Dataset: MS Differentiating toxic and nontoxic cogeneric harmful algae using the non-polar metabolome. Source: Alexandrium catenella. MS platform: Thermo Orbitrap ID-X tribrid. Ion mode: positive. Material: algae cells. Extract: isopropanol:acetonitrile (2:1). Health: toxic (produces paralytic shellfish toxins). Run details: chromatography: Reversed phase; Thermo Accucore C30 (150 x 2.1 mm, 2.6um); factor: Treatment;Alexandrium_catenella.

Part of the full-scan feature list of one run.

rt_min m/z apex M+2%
6.48 1186.018 2.6e6 30
6.48 890.708 1.3e6 22
6.48 1066.755 9.8e5 32
6.48 888.671 8.9e5 18
6.48 1181.063 6.4e5 -
6.48 640.588 6.1e5 -
6.48 1016.791 5.5e5 -
6.48 914.687 5.4e5 -
6.48 958.750 4.7e5 -
6.49 596.645 4.9e6 8
6.49 577.519 2.4e6 -
6.49 1207.078 1.8e6 32
6.49 940.723 1.7e6 -
6.49 872.698 9.7e5 -
6.49 1010.802 7.5e5 -
6.49 948.719 6.6e5 -
6.49 1104.063 6.4e5 -
6.49 554.598 5.8e5 -
6.49 313.274 5.4e5 -
6.49 899.818 4.9e5 -
6.50 610.661 3.0e6 10
6.50 902.687 2.4e6 -
6.50 339.289 7.1e5 -
6.50 749.612 5.8e5 27
6.51 876.672 1.2e6 -
6.51 950.744 7.7e5 -
6.51 685.499 7.5e5 -
6.52 738.603 4.7e6 17
6.52 922.714 3.1e6 -
6.52 1238.050 2.6e6 37
6.52 603.535 1.1e6 -
6.52 975.748 9.0e5 -
6.52 1233.094 8.5e5 -
6.52 743.559 7.1e5 -
6.52 896.698 6.2e5 -
6.52 643.527 3.6e6 8
6.52 903.691 2.0e6 -
6.52 748.609 1.1e6 -
6.52 622.661 9.6e5 -
6.52 838.677 8.5e5 -
6.52 1264.065 7.7e5 49
6.52 908.755 6.8e5 -
6.52 954.718 6.8e5 -
6.52 903.563 6.7e5 -
6.52 1773.403 6.5e5 65
6.52 636.677 5.7e5 -
6.52 688.609 5.3e5 -
6.52 816.614 5.3e5 -
6.52 1030.749 5.2e5 -
6.52 806.687 4.9e5 -
6.52 877.653 4.7e5 -
6.53 764.619 4.6e6 11
6.53 864.693 2.8e6 15
6.53 934.770 2.2e6 21
6.53 948.786 1.5e6 -
6.53 535.556 1.2e6 -
6.53 736.609 1.2e6 -
6.53 1006.807 9.1e5 29
6.53 892.724 7.9e5 -
6.53 1846.443 7.3e5 -
6.53 952.672 6.9e5 -
6.53 951.748 6.4e5 -
6.53 928.672 4.9e5 -
6.53 769.575 4.9e5 -
6.54 895.621 2.8e6 18
6.54 918.698 1.5e6 -
6.54 936.728 1.2e6 -
6.54 1304.882 1.0e6 39
6.54 968.756 5.4e5 -
6.54 869.648 4.7e5 -
6.55 962.744 1.1e6 -
6.55 1032.823 1.1e6 -
6.55 1046.838 5.0e5 -
6.56 879.600 1.6e6 -
6.56 790.656 7.8e5 -
6.56 767.580 4.9e5 -
6.57 908.677 3.3e6 -
6.57 885.601 1.9e6 26
6.57 826.713 1.6e6 -
6.57 768.672 1.0e6 -
6.57 742.656 6.4e5 -
6.57 840.671 5.9e5 -
6.57 1121.726 5.9e5 -
6.57 833.706 5.2e5 -
6.57 1004.734 5.1e5 -
6.57 907.657 5.0e5 -
6.58 932.695 2.4e6 17
6.58 950.723 1.6e6 28
6.58 1096.839 1.0e6 -
6.58 964.739 8.9e5 -
6.58 1112.870 8.1e5 -
6.58 978.776 6.3e5 -
6.58 1332.913 4.7e5 -
6.59 762.625 2.4e6 13
6.59 788.640 1.2e6 -
6.59 892.645 1.2e6 23
6.59 866.687 7.9e5 17
6.59 800.643 7.7e5 -
6.59 846.719 5.4e5 -
6.59 1000.682 5.4e5 -
6.59 1043.810 5.1e5 -
6.59 1005.795 4.8e5 -
6.59 859.722 4.7e5 -
6.60 923.717 1.8e6 -
6.60 832.703 9.8e5 -
6.60 1090.755 8.2e5 -
6.60 1142.787 6.1e5 -
6.60 868.645 5.2e5 -
6.61 977.684 1.7e6 25
6.61 986.802 1.6e6 -
6.61 832.645 1.3e6 17
6.61 906.719 1.2e6 -
6.61 1000.818 9.7e5 -
6.61 809.569 9.7e5 -
6.61 874.692 8.9e5 -
6.61 898.750 7.6e5 -
6.61 1016.740 6.9e5 -
6.61 1056.823 4.9e5 -
6.61 953.684 4.8e5 -
6.61 756.635 4.7e5 -
6.62 916.724 2.1e6 16
6.62 1204.933 1.7e6 29
6.62 948.728 1.6e6 -
6.62 748.567 1.1e6 18
6.62 885.738 6.0e5 -
6.62 884.734 6.0e5 -
6.62 1118.802 5.8e5 -
6.62 810.682 5.5e5 -
6.62 1012.818 5.5e5 -
6.62 878.708 5.1e5 -
6.63 807.593 1.8e6 -
6.63 814.656 1.2e6 -
6.64 994.771 3.1e6 26
6.64 928.760 3.1e6 19
6.64 886.713 1.7e6 20
6.64 971.695 2.2e6 16
6.64 997.710 1.5e6 -
6.64 1386.848 1.0e6 -
6.64 918.682 8.8e5 -
6.64 903.564 5.0e5 -
6.65 798.640 4.1e6 -
6.65 1020.786 3.7e6 15
6.65 822.682 1.1e6 -
6.65 1369.821 9.9e5 46
6.65 874.708 8.0e5 -
6.65 1019.766 7.9e5 -
6.65 1048.818 7.4e5 -
6.65 1242.860 7.3e5 32
6.66 814.619 1.4e6 22
6.66 786.588 1.1e6 -
6.66 1188.850 9.7e5 -
6.66 1582.138 9.1e5 54
6.66 914.687 8.7e5 -
6.66 862.656 6.9e5 -
6.66 967.616 6.8e5 -
6.66 878.686 6.1e5 -
6.66 1054.721 5.8e5 -
6.66 790.656 5.1e5 -
6.66 906.776 4.8e5 -
6.67 956.734 4.9e6 21
6.67 946.713 4.8e6 -
6.67 1599.084 4.6e6 54
6.67 920.698 3.2e6 -
6.67 1000.760 2.5e6 -
6.67 904.703 2.5e6 -
6.67 800.604 2.1e6 17
6.67 1099.709 1.7e6 25
6.67 772.573 1.6e6 14
6.67 862.713 1.4e6 20
6.67 1148.870 1.4e6 28
6.67 940.724 1.0e6 -
6.67 932.792 8.8e5 -
6.67 1027.816 5.0e5 -
6.67 850.713 4.7e5 -
6.68 930.719 2.4e6 -
6.68 900.708 1.9e6 25
6.68 914.723 1.2e6 -
6.68 984.765 8.7e5 -
6.68 998.781 8.6e5 -
6.68 835.585 7.7e5 -
6.68 933.737 7.4e5 -
6.68 1042.807 7.3e5 -
6.68 974.781 7.0e5 -
6.68 960.752 5.9e5 -
6.68 878.745 5.9e5 -
6.68 1016.755 5.7e5 -
6.68 952.760 5.6e5 -
6.68 1355.933 5.4e5 -
6.68 1092.771 4.9e5 -
6.68 855.691 4.8e5 -
6.69 990.755 3.5e6 -
6.69 858.661 1.9e6 12
6.69 1120.769 1.3e6 -
6.69 842.630 1.3e6 -
6.69 740.640 1.0e6 -
6.69 904.761 8.9e5 -
6.69 804.670 6.0e5 -
6.69 1024.760 5.7e5 -
6.69 806.687 5.2e5 -
6.69 864.693 5.0e5 -
6.69 918.660 4.9e5 -
6.69 991.721 4.7e5 -
6.70 906.260 4.6e6 46
6.70 872.698 4.3e6 -
6.70 928.703 3.0e6 -
6.70 911.617 2.9e6 -
6.70 766.656 1.5e6 -
6.70 852.729 1.3e6 -
6.70 933.672 9.8e5 -
6.70 1024.797 9.6e5 -
6.70 894.661 8.3e5 -
6.70 998.745 6.6e5 -
6.70 962.723 5.8e5 -
6.71 954.718 3.3e6 -
6.71 902.688 2.1e6 -
6.71 931.722 1.6e6 -
6.71 1216.932 8.0e5 -
6.71 787.592 5.8e5 -
6.72 1190.917 3.1e6 34
6.72 806.630 2.5e6 -
6.72 782.645 1.5e6 -
6.72 1801.356 8.0e5 -
6.72 942.776 6.0e5 -
6.72 1155.861 5.6e5 -
6.73 934.711 4.5e6 21
6.73 887.569 3.0e6 28
6.73 1138.834 2.4e6 40
6.73 680.703 2.2e6 20
6.73 1026.776 2.1e6 -
6.73 1289.864 1.6e6 47
6.73 1272.838 1.0e6 -
6.74 593.598 3.7e6 14
6.74 1787.418 3.6e6 74
6.74 1238.866 1.5e6 33
6.74 1407.005 1.4e6 31
6.74 1825.453 8.8e5 -
6.75 920.755 2.2e6 -
6.75 1761.403 1.7e6 107
6.75 1098.854 9.2e5 -
6.75 943.742 8.3e5 -
6.75 776.640 8.1e5 -
6.75 1255.892 6.5e5 -
6.75 1002.698 4.7e5 -
6.75 990.776 4.7e5 -
6.75 1118.787 2.2e6 18
6.75 856.645 2.0e6 13
6.75 694.719 1.9e6 -
6.75 897.680 1.7e6 -
6.75 932.734 1.5e6 -
6.75 900.672 1.5e6 -
6.75 876.672 1.4e6 -
6.75 812.698 1.2e6 -
6.75 1385.047 1.0e6 -
6.75 813.701 1.0e6 -
6.75 846.682 1.0e6 -
6.75 930.661 8.0e5 -
6.75 948.786 7.1e5 -
6.75 872.667 6.8e5 -
6.75 1022.753 6.5e5 -
6.76 910.693 3.4e6 -
6.76 887.616 2.9e6 -
6.76 802.656 2.4e6 -
6.76 982.750 9.9e5 -
6.76 872.734 9.0e5 -
6.76 874.656 7.4e5 -
6.76 1406.078 7.2e5 -
6.76 1335.031 6.7e5 -
6.76 990.833 6.5e5 -
6.76 818.630 6.3e5 -
6.76 1030.807 5.9e5 -
6.77 903.564 3.4e6 16
6.77 942.739 1.3e6 -
6.77 840.671 1.1e6 -
6.77 654.567 7.4e5 -
6.77 714.603 6.5e5 -
6.77 824.698 5.9e5 -
6.77 778.656 5.1e5 -
6.77 680.480 5.0e5 -
6.78 906.740 3.4e6 15
6.78 1332.913 1.8e6 -
6.78 828.672 1.8e6 -
6.78 880.724 1.7e6 -
6.78 993.773 8.2e5 -
6.78 844.645 8.2e5 -
6.78 1217.936 6.1e5 -
6.78 961.733 5.9e5 -
6.79 854.687 4.5e6 -
6.79 876.728 2.5e6 -
6.79 1797.303 1.9e6 101
6.79 898.713 1.7e6 -
6.79 919.743 1.6e6 -
6.79 975.727 1.4e6 -
6.79 973.703 9.2e5 -
6.79 1823.320 8.9e5 -
6.79 974.723 7.9e5 -
6.79 954.609 6.4e5 -
6.79 940.828 6.2e5 -
6.79 924.631 5.5e5 -
6.80 988.739 4.0e6 -
6.80 856.703 3.7e6 18
6.80 920.677 3.0e6 -
6.80 968.755 1.8e6 -
6.80 173.448 1.8e6 -
6.80 944.755 1.4e6 -
6.80 766.656 1.3e6 -
6.80 740.640 1.3e6 -
6.80 880.703 1.0e6 -
6.80 848.698 1.0e6 -
6.80 1827.371 1.0e6 87
6.80 1852.274 9.1e5 -
6.80 971.774 9.1e5 -
6.80 938.780 8.7e5 -
6.80 1193.936 7.8e5 -
6.80 641.457 7.2e5 -
6.80 837.660 6.4e5 -
6.80 338.342 5.6e5 -
6.81 924.766 1.6e6 -
6.81 173.449 1.4e6 -
6.81 987.769 1.4e6 -
6.81 988.818 1.1e6 -
6.81 647.459 7.1e5 -
6.81 1014.834 6.0e5 -
6.81 595.650 6.0e5 -
6.81 1044.823 5.8e5 -
6.81 808.703 5.5e5 -
6.81 917.727 5.2e5 -
6.82 854.745 2.3e6 35
6.82 914.745 2.3e6 29
6.82 954.776 1.9e6 -
6.82 874.713 1.9e6 -
6.82 890.745 1.7e6 -
6.82 997.826 1.6e6 -
6.82 508.545 1.4e6 -
6.82 996.823 1.4e6 -
6.82 907.722 9.5e5 -
6.82 953.605 9.3e5 -
6.82 992.770 8.2e5 -
6.82 1010.838 6.4e5 -
6.82 917.579 5.0e5 -
6.83 391.284 5.1e6 -
6.83 976.760 4.4e6 62
6.83 887.568 3.7e6 -
6.83 958.749 3.6e6 -
6.83 995.774 3.5e6 -
6.83 1020.788 3.1e6 20
6.83 924.730 2.9e6 -
6.83 1008.765 2.2e6 -
6.83 1285.016 1.5e6 40
6.83 931.701 1.5e6 -
6.83 1078.865 1.5e6 33
6.83 1149.758 1.4e6 -
6.83 371.316 1.4e6 -
6.83 970.771 1.3e6 -
6.83 965.764 8.8e5 -
6.83 750.559 8.6e5 -
6.83 847.646 7.5e5 -
6.83 764.575 7.2e5 -
6.83 955.700 7.1e5 -
6.83 979.700 7.1e5 -
6.83 1002.833 6.8e5 -
6.83 1021.826 6.7e5 -
6.83 961.826 6.3e5 -
6.84 1044.771 4.1e6 24
6.84 1064.849 2.4e6 -
6.84 1071.842 1.6e6 -
6.84 1090.864 1.5e6 -
6.84 1104.880 1.2e6 -
6.84 1387.084 1.0e6 -
6.84 990.833 1.0e6 -
6.84 834.719 9.7e5 -
6.84 579.535 8.6e5 -
6.84 1627.115 8.2e5 -
6.84 861.134 7.0e5 -
6.84 806.687 5.1e5 -
6.84 1040.828 5.1e5 -
6.84 780.650 5.1e5 -
6.84 1219.366 4.9e5 -
6.85 614.572 3.8e6 -
6.85 1008.290 1.8e6 41
6.85 1007.289 1.6e6 -
6.85 619.527 1.4e6 -
6.85 764.640 1.4e6 -
6.85 640.588 1.0e6 -
6.85 860.731 7.5e5 -
6.85 834.682 7.4e5 -
6.85 1029.795 6.3e5 -
6.85 930.774 6.2e5 -
6.85 944.791 5.7e5 -
6.85 848.734 4.9e5 -
6.86 537.572 2.9e6 -
6.86 1005.716 2.4e6 27
6.86 624.677 2.0e6 -
6.86 638.692 1.4e6 -
6.86 860.698 1.2e6 -
6.86 1031.731 1.0e6 -
6.86 896.677 9.3e5 -
6.86 889.631 8.6e5 -
6.86 1096.854 6.5e5 -
6.86 1054.807 5.2e5 -
6.86 1176.901 3.7e6 28
